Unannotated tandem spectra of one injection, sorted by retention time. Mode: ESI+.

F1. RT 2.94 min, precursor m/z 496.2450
{496.244, 100}; {437.236, 60}; {438.239, 9}

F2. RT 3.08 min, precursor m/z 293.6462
{207.052, 100}; {271.128, 89}; {251.080, 74}; {249.117, 60}; {163.031, 49}; {161.066, 43}; {277.089, 39}; {196.087, 38}; {145.016, 38}; {233.068, 27}; {227.113, 25}; {218.095, 24}; {174.076, 21}; {198.083, 19}; {274.102, 17}; {189.046, 17}; {183.076, 17}; {122.064, 16}; {160.056, 16}; {182.081, 14}; {225.036, 14}; {256.009, 14}; {164.037, 13}; {121.112, 13}; {86.093, 12}; {230.086, 12}; {272.126, 12}; {163.063, 11}

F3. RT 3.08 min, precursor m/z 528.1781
{525.286, 100}; {528.177, 66}; {103.037, 42}; {526.283, 39}; {235.115, 26}; {191.091, 23}; {131.070, 16}; {207.123, 14}; {526.209, 14}; {279.148, 13}; {147.073, 10}; {89.057, 10}; {389.080, 9}; {525.228, 9}; {172.114, 9}; {485.269, 9}; {253.201, 8}; {392.289, 8}; {513.291, 8}; {429.212, 8}; {323.161, 7}; {523.966, 7}; {163.177, 7}; {393.213, 7}; {103.074, 7}; {145.098, 7}; {175.045, 7}; {346.081, 7}

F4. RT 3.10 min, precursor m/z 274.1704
{89.058, 100}; {133.084, 41}; {177.112, 29}; {146.096, 21}; {221.137, 15}; {202.045, 14}; {90.064, 12}; {80.052, 11}; {175.167, 11}; {142.088, 11}; {150.046, 11}; {229.040, 11}; {207.060, 10}; {124.080, 10}; {127.040, 10}; {238.036, 10}; {160.083, 9}; {123.850, 8}; {179.138, 8}; {107.074, 8}; {115.035, 8}; {198.125, 8}; {227.087, 8}; {148.122, 7}; {199.125, 7}; {158.992, 7}; {134.088, 6}

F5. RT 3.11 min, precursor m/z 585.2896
{583.293, 100}; {525.291, 15}; {585.293, 12}; {526.294, 3}; {527.295, 1}

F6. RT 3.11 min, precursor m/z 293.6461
{271.127, 100}; {251.080, 77}; {183.076, 44}; {233.064, 41}; {189.041, 39}; {227.103, 31}; {277.100, 27}; {201.058, 26}; {207.055, 26}; {277.166, 26}; {139.057, 25}; {188.107, 23}; {107.072, 22}; {145.103, 21}; {177.111, 20}; {152.102, 19}; {252.041, 19}; {138.052, 18}; {220.172, 18}; {225.066, 18}; {133.086, 18}; {206.092, 18}; {275.988, 18}; {178.121, 17}; {225.096, 17}; {91.052, 16}; {100.077, 16}; {247.056, 16}

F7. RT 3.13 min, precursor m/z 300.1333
{300.135, 100}; {249.121, 16}; {161.062, 15}; {89.059, 13}; {183.081, 11}; {159.045, 11}; {258.124, 11}; {253.130, 10}; {123.043, 8}; {206.092, 8}; {252.142, 8}; {262.059, 8}; {133.100, 8}; {297.116, 8}; {115.010, 8}; {168.055, 8}; {241.066, 8}; {219.084, 7}; {263.124, 7}; {103.037, 7}; {131.070, 7}; {146.041, 7}; {189.040, 7}; {204.914, 7}; {277.098, 7}; {184.039, 7}; {110.103, 6}; {174.072, 6}

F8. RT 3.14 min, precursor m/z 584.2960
{584.294, 100}; {525.286, 40}; {526.298, 13}; {285.011, 3}; {491.382, 3}; {363.122, 3}; {177.117, 3}; {384.191, 3}; {210.156, 3}; {199.115, 2}; {243.115, 2}; {273.818, 2}; {279.322, 2}; {375.205, 2}; {411.191, 2}; {423.120, 2}; {526.234, 2}; {127.087, 2}; {166.123, 2}; {332.087, 2}; {453.697, 2}; {493.192, 2}; {105.030, 2}; {326.089, 2}; {516.679, 2}; {133.086, 2}; {214.925, 2}; {216.006, 2}

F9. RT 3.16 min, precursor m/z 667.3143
{667.315, 100}; {609.308, 14}; {610.318, 3}; {648.344, 2}; {665.270, 2}; {133.082, 2}; {613.348, 2}; {611.321, 2}; {161.129, 2}; {280.046, 2}; {586.690, 2}; {636.637, 2}; {664.369, 2}; {404.695, 1}; {620.391, 1}; {386.178, 1}; {637.207, 1}; {521.245, 1}; {237.083, 1}; {391.128, 1}; {406.153, 1}; {560.172, 1}; {467.764, 1}; {541.274, 1}; {632.350, 1}; {644.320, 1}; {178.109, 1}; {288.113, 1}

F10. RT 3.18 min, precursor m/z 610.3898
{608.386, 100}; {591.359, 50}; {133.085, 32}; {89.059, 24}; {592.361, 14}; {177.112, 9}; {610.393, 6}; {134.090, 4}; {87.044, 3}; {309.192, 3}; {593.368, 3}; {103.040, 3}; {131.072, 3}; {547.332, 2}; {221.135, 2}; {265.162, 2}; {283.178, 2}; {415.246, 2}; {353.222, 2}; {327.203, 2}; {607.332, 1}; {178.116, 1}; {503.310, 1}; {608.674, 1}

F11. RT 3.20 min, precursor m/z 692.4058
{692.408, 100}; {675.377, 44}; {89.058, 28}; {133.085, 23}; {676.378, 20}; {199.093, 9}; {134.083, 5}; {155.072, 5}; {87.042, 5}; {596.977, 4}; {632.383, 4}; {531.238, 4}; {99.042, 3}; {435.213, 3}; {113.060, 3}; {175.104, 3}; {177.106, 3}; {321.176, 3}; {665.277, 3}; {396.236, 3}; {164.070, 3}; {690.875, 3}; {111.040, 3}; {185.024, 3}; {370.359, 3}; {689.974, 3}; {301.129, 3}; {311.942, 3}

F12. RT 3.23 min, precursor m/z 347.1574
{347.158, 100}; {204.063, 17}; {133.086, 6}; {235.085, 3}; {102.111, 2}; {345.193, 2}; {257.099, 2}; {329.142, 2}; {147.039, 2}; {205.014, 2}; {284.136, 2}; {125.021, 2}; {88.048, 2}; {252.129, 2}; {223.105, 2}; {256.115, 2}; {180.081, 2}; {247.137, 2}; {334.134, 1}; {345.154, 1}; {108.076, 1}; {136.079, 1}; {178.084, 1}; {317.198, 1}; {345.653, 1}; {86.097, 1}; {87.046, 1}; {212.016, 1}

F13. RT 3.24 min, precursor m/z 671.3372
{671.346, 100}; {347.157, 61}; {613.343, 11}; {348.159, 10}; {204.063, 4}; {349.166, 3}; {668.401, 3}; {614.342, 2}; {615.352, 1}; {507.263, 1}; {668.316, 1}; {148.071, 1}; {347.064, 1}; {498.238, 1}; {278.078, 1}; {510.266, 1}; {182.081, 1}; {174.022, 1}; {669.382, 1}; {533.756, 1}

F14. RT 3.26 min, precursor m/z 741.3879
{741.390, 100}; {738.432, 2}; {133.087, 2}; {738.473, 2}; {323.104, 1}; {145.016, 1}; {355.119, 1}; {551.671, 1}; {537.628, 1}; {737.437, 1}; {309.187, 1}; {289.120, 1}; {416.220, 1}; {280.126, 1}; {107.064, 1}; {232.063, 1}; {341.139, 1}; {129.109, 1}; {601.757, 1}; {720.431, 1}; {135.118, 1}; {344.201, 1}; {589.995, 1}; {619.220, 1}; {99.042, 1}; {182.076, 1}; {231.149, 1}; {265.077, 1}

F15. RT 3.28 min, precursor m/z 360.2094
{89.059, 100}; {144.077, 52}; {166.088, 44}; {133.086, 37}; {351.201, 28}; {188.102, 24}; {177.111, 20}; {210.116, 16}; {351.705, 15}; {254.140, 12}; {277.095, 11}; {321.125, 9}; {251.078, 8}; {283.181, 8}; {232.127, 7}; {183.076, 7}; {221.140, 6}; {329.198, 6}; {163.026, 6}; {262.127, 6}; {145.019, 5}; {227.103, 5}; {337.168, 5}; {351.151, 5}; {178.120, 5}; {227.144, 5}; {261.132, 5}; {337.147, 5}

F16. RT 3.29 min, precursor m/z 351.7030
{89.058, 100}; {133.085, 84}; {166.089, 63}; {144.077, 62}; {188.102, 31}; {177.109, 17}; {134.086, 15}; {221.140, 12}; {283.170, 12}; {131.068, 11}; {207.110, 11}; {122.067, 10}; {210.116, 10}; {265.161, 9}; {208.109, 8}; {109.104, 7}; {173.068, 7}; {321.209, 7}; {291.128, 7}; {343.421, 7}; {177.056, 6}; {79.048, 6}; {153.144, 6}; {195.096, 6}; {254.138, 6}; {211.117, 6}; {284.150, 5}; {313.137, 5}

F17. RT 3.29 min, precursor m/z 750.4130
{750.417, 100}; {733.402, 24}; {697.361, 16}; {103.039, 16}; {331.166, 14}; {89.057, 11}; {129.051, 11}; {155.075, 10}; {111.044, 9}; {310.156, 8}; {219.032, 8}; {415.261, 8}; {207.129, 7}; {440.200, 7}; {481.259, 7}; {539.484, 7}; {168.061, 7}; {178.113, 7}; {221.149, 7}; {725.180, 7}; {185.059, 6}; {134.087, 6}; {390.059, 6}; {469.718, 6}; {481.116, 6}; {156.071, 6}; {525.169, 6}; {526.649, 6}

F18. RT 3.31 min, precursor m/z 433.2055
{433.207, 100}; {375.191, 11}; {412.182, 9}; {401.199, 6}; {394.085, 5}; {401.698, 5}; {291.129, 5}; {126.085, 5}; {233.078, 4}; {391.206, 3}; {413.168, 3}; {319.170, 3}; {356.841, 3}; {416.194, 3}; {230.031, 3}; {154.084, 3}; {180.104, 3}; {190.058, 3}; {431.262, 3}; {431.105, 3}; {85.048, 3}; {178.125, 3}; {182.093, 3}; {261.146, 3}; {289.154, 3}; {159.084, 3}; {424.214, 3}; {269.131, 2}

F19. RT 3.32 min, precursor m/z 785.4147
{785.417, 100}; {781.474, 4}; {782.466, 4}; {373.143, 2}; {742.324, 2}; {261.149, 2}; {435.230, 2}; {338.062, 2}; {764.449, 2}; {570.253, 2}; {588.536, 2}; {166.079, 2}; {636.027, 2}; {749.377, 2}; {142.913, 1}; {477.283, 1}; {670.770, 1}; {725.280, 1}; {361.108, 1}; {602.187, 1}; {779.845, 1}; {365.147, 1}; {652.569, 1}; {294.099, 1}; {335.202, 1}; {377.117, 1}; {441.180, 1}; {478.163, 1}

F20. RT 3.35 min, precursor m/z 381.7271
{89.059, 100}; {133.086, 55}; {166.090, 55}; {373.213, 49}; {144.075, 36}; {188.103, 28}; {177.112, 25}; {210.117, 16}; {232.130, 15}; {373.714, 11}; {362.224, 10}; {329.177, 9}; {362.723, 9}; {273.166, 7}; {178.114, 7}; {87.043, 7}; {237.083, 7}; {221.138, 7}; {90.062, 7}; {254.144, 7}; {359.180, 7}; {359.685, 7}; {199.126, 7}; {251.072, 6}; {102.065, 6}; {155.101, 6}; {117.092, 5}; {183.074, 5}

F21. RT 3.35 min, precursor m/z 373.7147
{89.058, 100}; {133.085, 84}; {144.077, 41}; {166.089, 34}; {210.118, 32}; {177.113, 22}; {188.104, 20}; {175.094, 19}; {221.139, 12}; {232.127, 10}; {373.715, 9}; {134.092, 8}; {90.059, 8}; {155.102, 8}; {195.037, 7}; {214.065, 7}; {229.108, 6}; {351.201, 6}; {239.144, 5}; {151.020, 5}; {207.035, 5}; {286.160, 5}; {193.031, 5}; {122.057, 5}; {227.105, 5}; {229.034, 5}

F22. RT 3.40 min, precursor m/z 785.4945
{785.492, 100}; {89.057, 58}; {133.084, 57}; {177.112, 51}; {767.459, 47}; {87.043, 24}; {768.476, 19}; {107.069, 15}; {175.097, 15}; {221.141, 10}; {769.487, 10}; {309.192, 9}; {319.164, 8}; {353.220, 8}; {244.140, 7}; {561.146, 7}; {504.235, 7}; {608.326, 7}; {581.193, 6}; {155.072, 6}; {550.983, 6}; {783.653, 6}; {726.070, 6}; {219.135, 6}; {519.097, 6}; {315.091, 5}; {395.045, 5}; {471.004, 5}

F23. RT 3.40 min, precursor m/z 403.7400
{89.059, 100}; {133.086, 68}; {166.090, 54}; {188.103, 44}; {395.225, 43}; {144.078, 29}; {177.112, 23}; {210.118, 22}; {395.728, 20}; {384.736, 13}; {232.130, 12}; {384.240, 11}; {134.087, 9}; {298.171, 8}; {254.143, 8}; {392.754, 8}; {189.050, 7}; {221.140, 7}; {244.155, 6}; {87.042, 6}; {239.145, 6}; {219.121, 5}; {276.146, 5}; {197.109, 5}; {131.069, 5}; {111.048, 5}; {318.208, 5}; {277.101, 5}

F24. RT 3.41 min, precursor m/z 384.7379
{133.084, 100}; {89.058, 99}; {177.111, 56}; {155.099, 32}; {124.079, 23}; {80.054, 21}; {199.125, 17}; {221.140, 16}; {102.068, 16}; {146.095, 16}; {267.077, 13}; {131.072, 12}; {87.043, 11}; {265.165, 9}; {111.070, 7}; {117.089, 7}; {142.087, 6}; {219.125, 6}; {223.079, 6}; {134.091, 5}; {217.106, 5}; {164.108, 4}; {211.087, 4}; {338.129, 4}; {358.151, 4}; {199.088, 3}; {208.130, 3}; {167.105, 3}

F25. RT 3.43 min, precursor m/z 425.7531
{89.059, 100}; {133.086, 81}; {417.242, 48}; {177.112, 40}; {188.102, 29}; {406.247, 27}; {166.090, 26}; {232.131, 24}; {254.142, 19}; {417.741, 18}; {210.118, 16}; {87.042, 13}; {144.077, 13}; {175.095, 12}; {221.135, 10}; {111.043, 9}; {252.157, 8}; {320.179, 8}; {199.130, 7}; {395.229, 7}; {243.151, 7}; {424.193, 7}; {406.762, 7}; {241.135, 7}; {122.067, 6}; {276.153, 6}; {393.215, 6}; {134.088, 6}

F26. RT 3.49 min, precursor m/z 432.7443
{103.037, 100}; {424.230, 62}; {89.058, 56}; {133.086, 52}; {188.100, 50}; {177.109, 48}; {430.236, 47}; {431.144, 41}; {166.083, 37}; {87.042, 35}; {199.123, 34}; {173.077, 29}; {221.148, 28}; {90.063, 23}; {120.078, 21}; {223.114, 20}; {155.097, 19}; {421.755, 19}; {124.073, 19}; {168.118, 19}; {206.117, 18}; {283.151, 18}; {239.120, 17}; {357.692, 17}; {288.099, 17}; {166.135, 16}; {276.157, 16}; {144.079, 16}

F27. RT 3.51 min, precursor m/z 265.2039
{265.203, 100}; {244.178, 14}; {235.175, 13}; {198.158, 10}; {207.161, 7}; {112.110, 3}; {245.185, 2}; {216.175, 2}; {236.175, 2}; {256.211, 1}; {155.089, 1}; {214.171, 1}; {245.070, 1}; {253.193, 1}; {146.103, 1}; {148.115, 1}; {117.088, 1}; {208.064, 1}; {141.031, 1}; {149.136, 1}; {172.117, 1}; {173.128, 1}; {213.163, 1}; {254.178, 1}; {248.200, 1}; {81.068, 1}; {228.093, 1}

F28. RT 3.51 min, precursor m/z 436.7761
{89.058, 100}; {177.111, 92}; {133.084, 78}; {155.099, 39}; {124.081, 29}; {102.068, 28}; {199.124, 20}; {221.139, 20}; {435.225, 20}; {265.162, 16}; {103.037, 16}; {166.090, 16}; {188.102, 15}; {191.093, 12}; {210.097, 11}; {80.054, 10}; {219.122, 9}; {144.078, 9}; {103.072, 8}; {283.172, 8}; {287.183, 8}; {111.074, 8}; {157.097, 8}; {90.063, 8}; {134.089, 8}; {200.124, 7}; {207.120, 7}; {428.763, 6}

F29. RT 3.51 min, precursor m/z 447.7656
{133.086, 100}; {89.058, 87}; {439.260, 72}; {177.113, 51}; {188.102, 44}; {428.269, 37}; {166.090, 35}; {144.076, 34}; {199.126, 31}; {103.038, 30}; {90.063, 26}; {217.102, 23}; {232.130, 23}; {193.049, 22}; {251.079, 22}; {428.762, 19}; {221.147, 18}; {155.097, 16}; {439.759, 15}; {124.077, 14}; {440.257, 14}; {210.114, 13}; {221.114, 12}; {231.080, 12}; {349.196, 12}; {178.115, 12}; {373.222, 12}; {207.052, 11}

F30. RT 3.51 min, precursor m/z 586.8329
{578.325, 100}; {89.058, 90}; {133.087, 84}; {177.110, 40}; {578.828, 36}; {393.215, 35}; {349.182, 24}; {137.057, 16}; {134.088, 15}; {567.321, 15}; {87.043, 15}; {155.068, 14}; {437.228, 14}; {95.050, 14}; {463.252, 13}; {251.080, 13}; {151.097, 12}; {578.275, 12}; {438.254, 12}; {107.068, 12}; {332.185, 11}; {567.839, 10}; {344.248, 10}; {585.296, 10}; {283.143, 10}; {429.237, 9}; {113.061, 9}; {316.168, 9}

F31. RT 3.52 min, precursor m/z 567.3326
{565.284, 100}; {133.084, 67}; {89.059, 28}; {177.113, 19}; {199.096, 16}; {195.122, 14}; {243.119, 10}; {371.225, 9}; {447.217, 9}; {239.147, 8}; {556.306, 8}; {331.170, 7}; {113.064, 7}; {297.078, 7}; {353.121, 6}; {221.136, 6}; {260.211, 6}; {281.163, 6}; {175.103, 5}; {287.151, 5}; {528.629, 5}; {529.960, 5}; {537.838, 5}; {289.160, 5}; {393.229, 5}; {456.552, 5}; {121.932, 5}; {222.143, 5}

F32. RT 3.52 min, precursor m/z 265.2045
{265.205, 100}; {244.180, 22}; {235.174, 13}; {206.171, 4}; {198.156, 4}; {207.159, 2}; {256.202, 2}; {214.173, 2}; {213.160, 2}; {171.119, 1}; {182.103, 1}; {172.996, 1}; {88.072, 1}; {208.170, 1}; {256.878, 1}; {200.101, 1}; {194.128, 1}; {161.123, 1}; {160.055, 1}; {199.169, 1}; {89.080, 1}; {173.129, 1}; {215.182, 1}; {257.122, 1}; {175.995, 1}; {241.073, 1}; {124.080, 1}; {240.958, 1}

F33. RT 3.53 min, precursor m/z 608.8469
{600.836, 100}; {600.335, 92}; {89.059, 89}; {601.339, 55}; {133.085, 53}; {589.341, 46}; {597.857, 34}; {437.236, 26}; {177.111, 23}; {217.104, 23}; {589.848, 23}; {287.148, 22}; {305.161, 21}; {349.181, 21}; {261.126, 21}; {598.358, 19}; {327.203, 17}; {87.043, 15}; {481.264, 15}; {221.137, 14}; {111.044, 13}; {607.302, 13}; {393.198, 12}; {307.166, 12}; {482.243, 11}; {569.315, 11}; {449.235, 11}; {124.083, 10}

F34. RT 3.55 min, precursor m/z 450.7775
{133.085, 100}; {89.059, 90}; {177.113, 54}; {221.136, 33}; {155.098, 27}; {199.125, 25}; {102.067, 18}; {193.049, 14}; {87.042, 12}; {243.151, 11}; {103.041, 11}; {265.160, 10}; {178.112, 10}; {146.094, 10}; {111.074, 9}; {80.054, 8}; {186.115, 5}; {90.060, 5}; {431.185, 5}; {443.761, 5}; {107.068, 4}; {131.069, 4}; {325.136, 4}; {449.206, 4}; {162.066, 4}; {149.046, 4}; {164.105, 4}; {232.134, 4}

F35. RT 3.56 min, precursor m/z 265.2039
{265.204, 100}; {244.181, 37}; {235.177, 32}; {207.162, 12}; {88.073, 7}; {198.157, 5}; {206.172, 4}; {112.112, 3}; {126.087, 3}; {215.177, 3}; {236.176, 2}; {140.105, 2}; {256.201, 2}; {89.083, 2}; {171.134, 2}; {135.079, 2}; {148.116, 2}; {160.112, 2}; {257.200, 2}; {246.073, 1}; {219.208, 1}; {232.026, 1}; {247.029, 1}; {253.196, 1}; {166.084, 1}

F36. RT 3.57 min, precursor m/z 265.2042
{265.205, 100}; {244.181, 28}; {235.175, 26}; {207.163, 12}; {198.156, 7}; {205.163, 3}; {215.180, 2}; {256.197, 2}; {176.866, 2}; {245.009, 2}; {245.182, 1}; {241.122, 1}; {206.175, 1}; {258.186, 1}; {88.076, 1}; {95.087, 1}; {199.863, 1}; {81.067, 1}; {178.017, 1}; {133.100, 1}; {141.068, 1}; {244.074, 1}; {247.125, 1}; {147.115, 1}; {252.192, 1}

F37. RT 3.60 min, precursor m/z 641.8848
{89.058, 100}; {639.352, 77}; {640.353, 51}; {633.367, 46}; {177.112, 45}; {133.085, 32}; {327.203, 29}; {633.871, 29}; {87.043, 27}; {641.888, 22}; {265.165, 20}; {525.303, 20}; {639.224, 19}; {260.174, 17}; {425.149, 17}; {346.138, 16}; {481.265, 15}; {349.181, 15}; {305.153, 14}; {240.150, 13}; {239.149, 13}; {303.163, 13}; {331.182, 13}; {498.302, 13}; {602.867, 13}; {618.219, 13}; {134.089, 12}; {621.228, 12}

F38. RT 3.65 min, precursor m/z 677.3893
{89.058, 100}; {133.086, 81}; {666.375, 53}; {674.867, 51}; {674.351, 38}; {177.112, 29}; {675.372, 25}; {666.876, 25}; {481.269, 24}; {349.184, 18}; {437.242, 17}; {261.133, 17}; {493.218, 16}; {393.206, 14}; {199.095, 14}; {327.202, 14}; {675.322, 12}; {675.874, 12}; {305.156, 11}; {371.225, 11}; {195.122, 11}; {551.271, 11}; {160.073, 9}; {243.119, 9}; {667.377, 8}; {155.073, 8}; {373.223, 8}; {175.095, 8}

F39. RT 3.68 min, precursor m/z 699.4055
{133.085, 100}; {696.899, 65}; {89.060, 63}; {697.366, 55}; {177.110, 40}; {221.139, 39}; {688.891, 32}; {696.372, 24}; {321.176, 24}; {688.386, 23}; {87.045, 21}; {393.208, 20}; {322.182, 20}; {697.901, 18}; {331.170, 18}; {689.392, 18}; {437.239, 16}; {696.276, 15}; {525.287, 14}; {327.207, 14}; {536.309, 14}; {155.068, 14}; {343.159, 13}; {690.391, 13}; {677.395, 13}; {133.061, 12}; {635.346, 12}; {111.041, 12}

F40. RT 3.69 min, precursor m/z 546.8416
{133.084, 100}; {89.059, 96}; {177.111, 46}; {545.290, 34}; {243.151, 26}; {188.101, 25}; {221.139, 25}; {232.131, 17}; {166.086, 15}; {199.122, 14}; {210.118, 11}; {265.164, 10}; {80.054, 9}; {546.844, 9}; {90.062, 9}; {144.077, 8}; {254.145, 8}; {193.046, 8}; {397.239, 8}; {134.090, 7}; {327.200, 7}; {415.256, 7}; {186.123, 7}; {239.145, 6}; {87.043, 5}; {155.096, 5}; {276.151, 5}; {131.066, 5}

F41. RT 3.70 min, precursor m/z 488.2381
{345.145, 100}; {488.237, 76}; {346.145, 23}; {470.231, 10}; {89.058, 9}; {133.087, 9}; {333.143, 8}; {285.128, 7}; {349.144, 7}; {273.118, 7}; {331.130, 6}; {361.142, 6}; {213.104, 5}; {486.581, 5}; {410.209, 4}; {317.151, 4}; {486.220, 4}; {347.153, 4}; {471.235, 4}; {162.091, 4}; {362.151, 4}; {327.132, 3}; {126.090, 3}; {180.107, 3}; {166.047, 3}; {437.226, 3}; {334.151, 3}; {177.110, 3}

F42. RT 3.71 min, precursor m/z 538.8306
{89.059, 100}; {133.085, 86}; {177.113, 51}; {155.099, 28}; {221.134, 21}; {243.152, 19}; {536.271, 17}; {80.053, 16}; {265.167, 15}; {199.130, 14}; {102.065, 13}; {131.067, 12}; {175.099, 12}; {124.079, 12}; {147.059, 10}; {134.087, 10}; {87.041, 9}; {115.073, 9}; {279.141, 9}; {536.224, 8}; {287.193, 8}; {331.206, 7}; {460.344, 7}; {519.235, 7}; {267.133, 7}; {413.132, 7}; {193.053, 7}; {451.782, 7}

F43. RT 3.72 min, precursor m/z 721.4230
{133.086, 100}; {721.415, 60}; {89.058, 35}; {177.110, 35}; {710.903, 27}; {719.406, 21}; {718.914, 21}; {419.216, 17}; {569.320, 16}; {327.192, 16}; {711.416, 16}; {503.267, 14}; {718.373, 14}; {547.319, 14}; {155.068, 13}; {719.331, 13}; {459.291, 12}; {503.300, 12}; {593.323, 12}; {699.370, 11}; {90.063, 11}; {219.127, 11}; {221.146, 11}; {362.689, 11}; {147.058, 11}; {391.191, 11}; {294.137, 10}; {514.302, 10}

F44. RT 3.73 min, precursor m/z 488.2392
{345.145, 100}; {488.238, 65}; {470.231, 18}; {346.144, 17}; {333.141, 14}; {327.138, 7}; {410.209, 7}; {332.134, 6}; {471.233, 5}; {305.154, 5}; {133.087, 4}; {347.153, 4}; {213.101, 4}; {285.122, 4}; {486.226, 4}; {225.103, 4}; {317.149, 4}; {286.127, 4}; {126.090, 4}; {273.118, 4}; {89.058, 4}; {239.120, 3}; {306.163, 3}; {267.114, 3}; {301.156, 3}; {212.099, 3}; {177.112, 3}; {299.136, 3}

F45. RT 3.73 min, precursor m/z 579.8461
{579.844, 100}; {193.050, 95}; {89.058, 74}; {571.333, 71}; {133.086, 59}; {571.840, 47}; {177.110, 43}; {568.858, 41}; {232.132, 37}; {298.166, 28}; {563.266, 27}; {144.076, 21}; {569.358, 19}; {210.112, 18}; {155.097, 18}; {577.878, 17}; {254.143, 15}; {180.104, 14}; {325.131, 12}; {560.350, 12}; {564.269, 11}; {149.022, 11}; {188.105, 11}; {219.126, 11}; {441.273, 11}; {572.843, 10}; {283.174, 10}; {452.249, 10}

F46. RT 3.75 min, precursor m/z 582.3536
{133.085, 100}; {89.059, 64}; {177.112, 62}; {221.138, 38}; {580.301, 37}; {579.304, 35}; {155.099, 28}; {199.125, 28}; {193.050, 23}; {579.850, 15}; {265.166, 10}; {571.349, 9}; {563.271, 9}; {571.840, 8}; {80.054, 8}; {124.078, 8}; {575.849, 8}; {102.067, 7}; {276.160, 7}; {243.151, 7}; {117.089, 7}; {221.043, 6}; {309.191, 6}; {87.047, 6}; {175.097, 6}; {485.304, 6}; {232.129, 5}; {144.079, 5}

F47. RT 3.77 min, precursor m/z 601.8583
{89.059, 100}; {601.862, 91}; {133.084, 81}; {177.112, 67}; {593.845, 41}; {599.383, 38}; {593.341, 38}; {221.138, 37}; {254.144, 26}; {199.130, 21}; {569.355, 19}; {232.129, 17}; {276.153, 15}; {131.068, 15}; {265.167, 15}; {599.247, 14}; {103.036, 14}; {134.089, 13}; {599.886, 13}; {102.067, 11}; {243.139, 11}; {483.282, 10}; {117.088, 9}; {487.764, 9}; {166.090, 9}; {147.063, 8}; {599.844, 8}; {582.532, 8}

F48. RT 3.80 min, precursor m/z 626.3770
{623.031, 100}; {624.035, 27}; {133.086, 18}; {89.059, 18}; {623.324, 15}; {177.113, 12}; {624.374, 10}; {221.136, 9}; {624.338, 8}; {623.873, 8}; {615.362, 6}; {87.044, 5}; {622.034, 5}; {615.863, 5}; {245.936, 4}; {541.007, 4}; {559.020, 4}; {287.948, 4}; {193.048, 3}; {199.124, 3}; {484.244, 3}; {124.082, 3}; {414.982, 3}; {155.100, 3}; {608.341, 3}; {331.955, 3}; {248.918, 3}; {243.153, 2}

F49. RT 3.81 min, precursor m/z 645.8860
{645.886, 100}; {133.086, 57}; {89.058, 55}; {177.109, 33}; {643.908, 31}; {221.137, 27}; {643.400, 25}; {634.897, 23}; {637.365, 22}; {644.021, 17}; {637.871, 17}; {635.411, 16}; {635.373, 14}; {644.353, 14}; {276.159, 12}; {626.315, 12}; {210.119, 11}; {638.377, 11}; {643.254, 10}; {178.113, 9}; {164.066, 9}; {502.242, 9}; {342.197, 8}; {503.235, 8}; {87.042, 8}; {232.132, 8}; {188.108, 8}; {384.249, 8}

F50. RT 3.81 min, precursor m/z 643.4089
{643.404, 100}; {89.058, 79}; {177.112, 71}; {133.085, 54}; {634.900, 53}; {635.401, 36}; {637.875, 32}; {637.370, 27}; {484.238, 19}; {144.077, 17}; {188.105, 14}; {166.090, 13}; {638.384, 12}; {317.714, 12}; {298.171, 11}; {291.171, 10}; {124.078, 10}; {627.336, 10}; {391.205, 9}; {295.698, 9}; {309.184, 9}; {276.156, 9}; {283.175, 9}; {637.445, 8}; {383.742, 8}; {626.876, 8}; {164.067, 8}; {405.751, 8}

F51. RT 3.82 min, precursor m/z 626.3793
{623.032, 100}; {624.032, 35}; {133.085, 18}; {177.110, 13}; {221.138, 11}; {89.059, 11}; {622.029, 7}; {199.126, 7}; {623.324, 5}; {541.005, 5}; {624.377, 5}; {243.151, 4}; {146.094, 4}; {265.160, 4}; {623.873, 3}; {87.043, 3}; {608.346, 3}; {90.062, 3}; {309.187, 3}; {624.327, 3}; {155.097, 2}; {331.954, 2}; {247.932, 2}; {484.256, 2}; {290.929, 2}; {175.096, 2}; {559.019, 2}; {285.954, 2}

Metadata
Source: Homo sapiens
Instrument: maXis
Study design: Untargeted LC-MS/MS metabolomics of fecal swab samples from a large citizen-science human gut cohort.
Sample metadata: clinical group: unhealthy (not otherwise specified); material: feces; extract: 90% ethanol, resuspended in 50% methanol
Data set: AmericanGut3K dataset
Tags: Fecal
